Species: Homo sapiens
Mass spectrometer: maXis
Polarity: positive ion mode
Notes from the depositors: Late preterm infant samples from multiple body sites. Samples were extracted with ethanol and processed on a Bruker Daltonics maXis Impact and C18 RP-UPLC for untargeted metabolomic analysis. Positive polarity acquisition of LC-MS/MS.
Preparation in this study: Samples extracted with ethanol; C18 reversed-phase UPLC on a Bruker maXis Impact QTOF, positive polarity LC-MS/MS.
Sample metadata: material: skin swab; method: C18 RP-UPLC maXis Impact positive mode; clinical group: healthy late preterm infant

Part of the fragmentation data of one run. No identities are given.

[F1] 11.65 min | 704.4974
mz,intensity
117.0930,17
365.1370,100
366.1392,24
380.2447,14
380.7472,13
389.2526,15
409.2707,25
409.7625,11
438.2868,24
438.7891,10
447.2945,19
467.3132,21
467.8210,16
496.3338,21
496.8315,14
505.3358,22
525.3521,17
554.3682,11
563.3764,16
583.3955,10
621.4144,19
679.4617,14

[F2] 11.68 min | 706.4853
mz,intensity
117.0923,1
186.1267,1
351.2277,1
365.1383,10
366.1425,1
380.2477,3
389.2505,3
408.2610,1
409.2675,5
409.7693,2
438.2889,4
438.7892,2
447.2921,4
467.3106,3
467.8102,2
496.3358,2
505.3393,2
525.3478,2
554.3672,1
621.4216,3
679.4648,3
706.4855,100

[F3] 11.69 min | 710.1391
mz,intensity
365.1390,19
366.1407,5
706.1507,8
706.4853,98
706.8210,100
707.1541,64
707.4896,22
707.8235,10
708.1548,3

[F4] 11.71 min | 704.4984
mz,intensity
117.0912,30
351.2282,22
365.1378,100
366.1414,24
371.2406,21
380.2464,42
389.2524,36
409.2689,43
409.7700,24
438.2885,40
438.7930,30
447.2971,36
467.3093,62
467.8131,32
496.3315,45
505.3365,40
525.3544,25
554.3741,19
563.3787,22
621.4197,27
679.4625,22
680.4663,20

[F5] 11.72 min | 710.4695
mz,intensity
365.1365,15
366.1422,5
621.4188,3
706.1469,3
706.4857,17
706.8185,100
707.1534,69
707.4875,32
707.8223,9
708.1627,3

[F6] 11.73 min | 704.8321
mz,intensity
117.0905,24
186.1254,15
365.1376,100
380.2475,30
389.2506,37
409.2667,39
438.2872,48
438.7902,26
447.2957,46
467.3087,44
467.8138,23
496.3323,38
496.8343,19
505.3378,32
525.3481,37
525.8480,17
554.3755,24
554.8655,15
563.3767,29
621.4222,37
622.4166,16
679.4623,31

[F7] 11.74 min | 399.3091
mz,intensity
115.9624,11
117.9585,10
118.9638,5
133.9735,12
149.9889,5
399.3093,100

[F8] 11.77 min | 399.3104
mz,intensity
115.9638,12
133.9740,6
135.9699,4
397.2963,7
399.3098,100

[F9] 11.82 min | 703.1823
mz,intensity
117.0909,29
175.1334,28
186.1236,31
365.1327,45
380.2479,52
389.2530,46
409.2673,57
409.7723,41
438.2909,100
438.7931,40
447.2953,48
467.3134,58
467.8145,43
496.3345,62
496.8360,30
505.3350,43
525.3492,42
525.8561,33
554.3752,31
563.3809,35
621.4186,38
679.4625,67

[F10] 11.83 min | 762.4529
mz,intensity
706.1488,85
706.4835,100
706.8174,54
707.1505,24
707.2435,3
707.4908,14
707.8303,3

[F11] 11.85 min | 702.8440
mz,intensity
117.0914,35
157.1042,33
365.1407,36
371.2398,28
380.2463,75
380.7480,41
389.2534,44
409.2685,66
409.7696,52
438.2913,100
438.7903,42
447.2924,55
467.3107,63
467.8114,49
496.3307,70
496.8358,47
505.3352,34
525.3539,38
554.3755,31
563.3801,37
621.4183,33
679.4667,45

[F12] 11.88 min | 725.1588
mz,intensity
117.0922,7
232.1117,7
380.2388,8
438.2943,11
467.2989,10
467.8087,7
706.4769,10
706.8107,7
725.1553,100
